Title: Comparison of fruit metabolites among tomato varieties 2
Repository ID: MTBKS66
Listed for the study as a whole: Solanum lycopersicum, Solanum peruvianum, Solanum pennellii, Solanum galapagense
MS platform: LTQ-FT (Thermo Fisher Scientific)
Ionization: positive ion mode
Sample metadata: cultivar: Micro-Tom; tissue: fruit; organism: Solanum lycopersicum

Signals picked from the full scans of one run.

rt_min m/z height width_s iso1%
24.45 493.301 1.8e4 11 -
24.45 539.614 1.3e4 41 -
24.45 541.274 8.8e3 59 -
24.45 1102.665 6.6e3 33 -
24.49 1050.548 4.8e4 9 -
24.53 611.276 6.6e3 27 -
24.56 379.040 5.8e4 15 -
24.56 810.880 1.2e4 27 -
24.59 1140.655 9.7e3 17 -
24.59 1118.686 6.3e3 33 -
24.63 266.233 3.4e4 17 -
24.63 381.036 2.2e4 31 -
24.63 143.118 1.3e4 35 -
24.63 607.266 7.9e3 27 -
24.66 142.098 6.8e4 19 -
24.66 613.156 2.1e4 12 -
24.66 1195.612 1.8e4 13 -
24.66 239.212 1.5e4 68 -
24.66 308.001 1.4e4 25 -
24.70 379.038 6.2e4 56 -
24.70 198.185 1.5e4 24 -
24.70 294.263 4.9e3 10 -
24.73 1495.795 1.1e4 24 -
24.80 269.811 1.1e4 56 -
24.84 142.098 6.8e4 16 -
24.84 378.045 8.8e3 27 -
24.87 539.613 1.1e4 10 -
24.87 236.114 8.7e3 23 -
24.94 224.185 5.3e4 10 -
24.94 207.159 3.1e4 10 -
24.94 382.029 1.5e4 45 -
24.97 703.317 2.5e4 9 -
25.00 229.141 1.3e4 13 -
25.03 252.217 3.3e4 15 -
25.03 245.115 1.6e4 15 -
25.06 461.238 2.8e4 9 -
25.06 1102.665 7.0e3 17 -
25.06 377.981 5.8e3 17 -
25.09 810.881 1.2e4 9 -
25.09 224.183 9.6e3 21 -
25.09 810.448 6.2e3 41 -
25.12 142.097 6.3e4 15 -
25.12 198.185 1.2e4 9 -
25.15 540.612 6.7e4 294 -
25.15 377.181 3.2e4 9 -
25.18 224.186 5.5e4 12 -
25.18 807.328 1.5e4 10 -
25.18 324.207 9.4e3 66 -
25.18 607.265 8.4e3 40 -
25.18 1101.660 7.8e3 8 -
25.21 443.222 1.2e4 8 -
25.21 380.041 5.5e3 55 -
25.25 810.375 1.4e4 35 -
25.28 142.098 7.4e4 39 -
25.28 597.160 5.2e4 14 26
25.28 810.900 3.0e4 101 -
25.32 377.041 6.3e4 18 -
25.32 470.356 9.7e3 33 -
25.35 543.280 1.7e4 21 -
25.35 269.812 1.2e4 27 -
25.35 539.624 1.1e4 29 -
25.38 381.035 2.0e4 135 -
25.38 143.101 7.2e3 14 -
25.42 561.290 1.2e4 8 -
25.45 1118.686 7.8e3 45 -
25.49 224.186 2.8e4 53 -
25.49 198.185 1.5e4 25 -
25.49 378.046 5.3e3 37 -
25.52 1101.662 6.7e3 25 -
25.52 541.264 4.3e3 12 -
25.56 379.038 6.8e4 46 -
25.56 249.206 3.0e4 90 -
25.56 207.159 1.7e4 33 -
25.56 609.240 9.3e3 59 -
25.59 525.269 2.8e4 13 -
25.59 1119.690 4.8e3 13 -
25.63 378.040 3.0e4 13 -
25.66 382.029 1.4e4 36 -
25.66 1495.797 1.0e4 15 -
25.70 811.383 6.4e3 17 -
25.73 359.746 9.7e3 48 -
25.73 540.620 7.4e3 21 -
25.77 239.212 1.5e4 21 -
25.77 610.211 1.0e4 89 -
25.77 324.207 8.2e3 19 -
25.77 541.274 7.1e3 15 -
25.80 266.232 3.4e4 17 -
25.80 780.553 8.3e3 15 -
25.80 810.449 5.9e3 19 -
25.84 541.264 2.4e4 12 -
25.84 198.185 1.4e4 40 -
25.84 540.956 6.6e3 14 -
25.87 469.354 2.3e4 101 -
25.87 597.160 1.3e4 10 -
25.87 545.944 1.1e4 45 -
25.90 377.042 5.6e4 12 11
26.01 142.097 6.6e4 24 -
26.01 379.038 6.1e4 10 -
26.01 812.419 1.1e4 75 -
26.04 207.159 1.5e4 26 -
26.07 1124.679 1.5e4 17 -
26.10 309.998 1.3e4 34 -
26.10 235.144 3.7e3 15 -
26.13 266.232 3.0e4 20 -
26.13 525.269 1.4e4 15 -
26.16 545.944 1.1e4 44 75
26.23 610.294 1.3e4 258 -
26.23 359.740 9.5e3 34 -
26.23 359.751 7.7e3 10 -
26.23 811.372 7.0e3 38 -
26.26 1119.725 2.3e4 125 -
26.26 539.609 1.2e4 16 -
26.26 143.118 1.2e4 51 -
26.26 382.029 1.2e4 12 -
26.30 294.264 8.1e3 18 -
26.33 217.040 6.8e3 16 -
26.37 810.900 3.0e4 42 -
26.40 541.264 6.0e4 10 -
26.40 142.098 5.8e4 12 -
26.40 198.185 1.4e4 33 -
26.40 541.256 1.1e4 10 -
26.40 810.448 6.5e3 26 -
26.43 541.281 2.6e4 173 -
26.43 359.747 1.1e4 26 -
26.47 566.309 1.4e4 8 -
26.47 539.623 1.2e4 92 -
26.47 540.938 9.3e3 30 -
26.50 379.038 6.4e4 41 9
26.50 609.309 6.0e3 27 -
26.54 276.126 1.6e4 14 -
26.54 207.159 1.2e4 24 -
26.54 607.264 1.1e4 20 -
26.54 143.101 7.6e3 24 -
26.54 469.347 5.3e3 20 -
26.57 470.357 8.1e3 20 -
26.64 236.184 5.3e4 73 -
26.64 289.071 3.1e4 8 -
26.64 432.241 1.1e4 12 -
26.67 249.206 2.8e4 39 -
26.67 376.045 1.3e4 98 -
26.67 551.352 9.9e3 26 -
26.70 235.183 3.3e4 8 -
26.70 265.143 2.9e4 8 -
26.70 239.212 1.8e4 68 -
26.70 294.264 7.6e3 8 -
26.74 810.397 3.5e4 227 -
26.74 276.126 1.7e4 23 -
26.74 382.029 1.3e4 35 -
26.74 541.616 9.3e3 12 -
26.74 195.087 9.1e3 42 -
26.74 269.812 8.4e3 26 -
26.77 269.809 1.0e4 29 -
26.77 1102.665 6.0e3 37 -
26.81 309.998 1.3e4 18 -
26.81 470.357 7.6e3 12 -
26.91 908.431 9.7e3 8 -
26.95 236.114 7.4e3 28 -
26.98 142.098 6.6e4 47 -
26.98 1101.661 8.5e3 145 -
26.98 252.217 7.9e3 16 -
26.98 271.188 7.7e3 35 -
27.01 539.608 1.0e4 19 -
27.12 377.042 6.2e4 15 -
27.12 1102.666 5.2e3 10 -
27.15 379.038 6.3e4 33 10
27.15 610.212 8.9e3 70 -
27.15 811.437 5.2e3 14 -
27.18 818.412 2.1e4 66 -
27.18 1123.677 1.9e4 167 -
27.18 380.024 7.9e3 12 -
27.22 469.354 2.6e4 126 -
27.22 540.938 1.3e4 39 -
27.25 198.185 1.5e4 66 -
27.25 1120.728 8.8e3 109 -
27.29 377.041 6.4e4 57 -
27.29 142.098 6.1e4 15 -
27.29 236.184 5.3e4 43 -
27.29 810.900 3.0e4 35 -
27.29 1139.651 1.6e4 166 -
27.29 391.284 8.1e3 49 -
27.32 540.947 5.7e4 282 -
27.32 266.233 3.5e4 57 -
27.32 143.118 1.0e4 37 -
27.32 359.747 1.0e4 52 -
27.32 1101.752 4.9e3 19 -
27.36 810.377 1.4e4 58 -
27.36 470.357 8.8e3 15 -
27.39 142.098 5.6e4 8 -
27.39 378.040 3.0e4 8 -
27.39 224.186 1.8e4 95 -
27.39 207.159 1.2e4 60 -
27.39 199.029 8.6e3 54 -
27.39 195.088 7.6e3 12 -
27.39 541.616 6.5e3 14 -
27.43 249.206 2.9e4 45 -
27.43 271.188 8.9e3 12 -
27.43 540.621 5.9e3 18 -
27.46 469.346 6.0e3 27 -
27.46 811.383 5.1e3 10 -
27.49 541.274 8.3e3 29 -
27.53 142.097 6.6e4 27 -
27.53 359.048 5.3e4 23 14
27.53 381.035 2.2e4 67 -
27.53 382.029 1.7e4 74 -
27.56 812.418 1.0e4 18 -
27.56 1118.682 9.3e3 16 -
27.56 609.240 6.7e3 25 -
27.59 142.098 5.5e4 8 -
27.59 552.329 1.6e4 8 -
27.63 818.913 1.6e4 43 -
27.63 239.212 1.5e4 58 -
27.63 539.616 1.1e4 25 -
27.63 551.352 8.2e3 37 -
27.73 359.741 8.1e3 10 -
27.73 810.949 5.3e3 29 -
27.77 539.620 1.1e4 23 -
27.80 266.233 3.3e4 25 -
27.84 269.808 9.7e3 12 -
27.84 377.045 9.0e3 27 -
27.84 546.278 8.5e3 21 -
27.87 359.752 9.3e3 31 -
27.87 382.037 3.4e3 10 -
27.91 309.998 1.5e4 89 -
27.91 541.615 9.0e3 14 -
27.94 810.432 1.3e4 132 50
27.94 269.813 9.2e3 66 -
27.94 378.046 8.2e3 54 -
27.97 359.740 8.8e3 12 -
27.97 610.302 7.6e3 45 -
28.01 142.097 5.7e4 25 -
28.01 545.943 9.4e3 37 -
28.01 1118.687 6.9e3 12 -
28.04 1118.722 3.2e4 273 -
28.04 249.206 2.8e4 26 -
28.04 541.281 1.9e4 16 -
28.04 551.853 7.5e3 10 -
28.08 540.604 1.5e4 130 -
28.11 198.185 1.1e4 16 -
28.11 1140.655 1.1e4 25 -
28.15 379.038 6.6e4 120 9
28.15 810.877 1.3e4 56 -
28.18 143.118 1.2e4 26 -
28.18 378.043 1.0e4 18 -
28.21 810.900 2.9e4 39 -
28.21 266.232 2.8e4 7 -
28.21 224.186 1.3e4 22 -
28.21 195.088 6.6e3 14 -
28.24 378.039 2.9e4 20 -
28.24 1102.665 1.2e4 13 -
28.27 142.097 6.0e4 20 -
28.32 409.048 2.2e4 8 -
28.32 271.188 1.3e4 20 -
28.34 274.075 3.1e4 7 -
28.34 273.081 2.3e4 16 -
28.46 810.397 4.0e4 85 -
28.46 224.186 1.6e4 28 -
28.46 378.046 8.5e3 45 -
28.46 812.416 8.1e3 18 -
28.48 469.353 2.5e4 7 -
28.48 810.376 1.2e4 41 -
28.48 810.950 3.8e3 13 -
28.51 198.185 1.4e4 21 -
28.51 377.045 9.1e3 13 -
28.51 380.041 6.2e3 13 -
28.57 266.233 3.0e4 54 -
28.57 249.206 2.7e4 55 -
28.57 143.118 9.2e3 19 -
28.57 470.357 9.1e3 47 -
28.61 607.265 9.6e3 34 -
28.61 540.954 5.2e3 12 -
28.64 546.278 9.9e3 38 -
28.64 376.049 4.7e3 20 -
28.70 142.098 5.6e4 26 -
28.74 810.900 2.8e4 34 -
28.74 303.086 1.7e4 10 -
28.77 381.035 2.3e4 72 -
28.77 324.207 7.8e3 15 -
28.77 1119.690 4.1e3 18 -
28.88 198.185 1.1e4 19 -
28.91 236.184 5.6e4 34 -
28.91 1101.661 9.5e3 81 -
28.91 541.274 7.2e3 27 123
28.94 143.118 1.2e4 28 -
28.94 611.277 5.4e3 10 -
28.98 539.620 1.2e4 25 -
28.98 1118.687 8.5e3 38 -
28.98 1141.656 6.5e3 21 -
29.01 142.098 5.5e4 18 -
29.01 508.267 4.4e4 8 -
29.05 377.042 6.7e4 12 -
29.05 382.029 1.5e4 50 -
29.05 540.939 1.3e4 59 -
29.08 239.212 1.3e4 61 -
29.08 540.620 6.9e3 17 -
29.11 244.190 2.5e4 6 -
29.11 1102.666 7.0e3 11 -
29.14 545.944 1.1e4 44 -
29.14 810.872 1.0e4 25 -
29.17 198.185 1.4e4 35 -
29.17 244.188 5.7e3 7 -
29.17 1123.643 5.4e3 30 -
29.20 273.076 6.8e4 9 -
29.23 224.186 1.6e4 98 -
29.23 973.457 1.2e4 7 -
29.26 377.041 6.8e4 143 -
29.26 610.294 1.2e4 66 -
29.26 235.185 6.6e3 17 -
29.29 539.621 9.4e3 16 -
29.40 249.206 2.5e4 16 -
29.40 269.812 7.9e3 25 -
29.43 746.378 1.8e4 25 -
29.43 541.615 9.8e3 27 -
29.43 1495.787 9.7e3 14 -
29.43 551.351 9.5e3 18 -
29.47 819.415 7.5e3 21 -
29.47 782.586 6.1e3 29 -
29.47 810.950 4.5e3 12 -
29.50 308.001 1.7e4 83 -
29.56 266.233 2.9e4 31 24
29.60 303.086 4.6e4 9 -
29.60 378.040 3.0e4 11 -
29.60 494.288 8.8e3 8 -
29.60 782.541 4.7e3 19 -
29.63 720.081 1.4e4 11 -
29.63 541.274 7.1e3 11 -
29.63 376.049 4.0e3 35 -
29.66 811.919 3.0e4 461 -
29.66 249.206 2.6e4 35 -
29.66 360.079 2.0e4 7 -
29.66 951.326 1.6e4 11 -
29.66 309.998 1.5e4 50 -
29.66 810.448 5.7e3 13 -
29.69 345.049 2.2e4 8 -
29.69 810.377 1.3e4 67 -
29.69 612.289 6.2e3 17 -
29.69 609.215 4.2e3 17 -
29.72 379.039 6.1e4 19 13
29.72 718.084 1.2e4 9 -
29.72 610.302 7.8e3 61 -
29.75 142.098 5.2e4 19 -
29.75 198.185 1.2e4 12 -
29.75 324.207 7.8e3 36 -
29.75 546.278 7.8e3 40 -
29.78 610.212 7.9e3 41 -
29.78 199.029 7.4e3 8 -
29.85 609.240 5.6e3 16 -
29.88 359.749 9.8e3 24 -
29.88 470.357 9.8e3 18 -
29.88 469.346 5.6e3 16 -
29.92 550.314 4.2e4 10 -
29.92 1102.666 6.8e3 22 -
29.92 143.060 5.7e3 20 -
29.95 810.398 3.9e4 173 -
29.95 541.281 3.0e4 108 -
29.95 378.045 6.5e3 16 -
29.98 142.098 5.7e4 10 -
29.98 359.743 7.5e3 18 -
30.02 266.233 3.1e4 32 24
30.02 269.809 8.9e3 38 -
30.02 311.995 6.7e3 14 -
30.02 540.955 5.2e3 16 -
30.09 236.178 4.3e3 20 -
30.12 377.041 6.6e4 24 -
30.12 378.040 3.2e4 8 -
30.12 536.334 3.0e4 8 -
30.12 380.042 7.2e3 83 -
30.16 249.206 2.9e4 18 -
30.16 239.212 1.2e4 42 -
30.16 811.382 6.0e3 20 -
30.19 518.803 1.6e4 8 -
30.19 811.436 5.0e3 38 -
30.22 376.025 7.3e3 24 -
30.26 143.118 1.1e4 76 -
30.26 780.571 4.2e3 16 -
30.29 379.038 6.5e4 13 -
30.29 492.272 2.4e4 8 -
30.29 780.537 1.2e4 40 -
30.29 607.265 1.2e4 96 -
30.29 551.352 1.0e4 32 -
30.29 812.415 8.2e3 62 -
30.33 289.237 2.1e4 8 -
30.33 1101.732 5.6e3 41 -
30.36 142.098 4.7e4 11 -
30.36 381.035 2.3e4 46 -
30.36 540.604 1.7e4 214 73
30.36 143.118 1.3e4 21 -
30.36 610.294 1.1e4 47 -
30.39 377.041 6.8e4 7 -
30.39 323.306 6.7e4 7 22
30.39 236.184 6.0e4 49 -
30.44 266.233 2.9e4 64 -
30.44 541.281 2.3e4 30 -
30.48 249.206 3.1e4 25 -
30.48 308.001 1.6e4 56 -
30.48 266.229 4.6e3 42 -
30.51 377.041 6.9e4 18 -
30.51 359.747 9.5e3 10 -
30.51 625.275 7.8e3 25 -
30.54 142.098 5.0e4 35 -
30.54 309.998 1.5e4 56 -
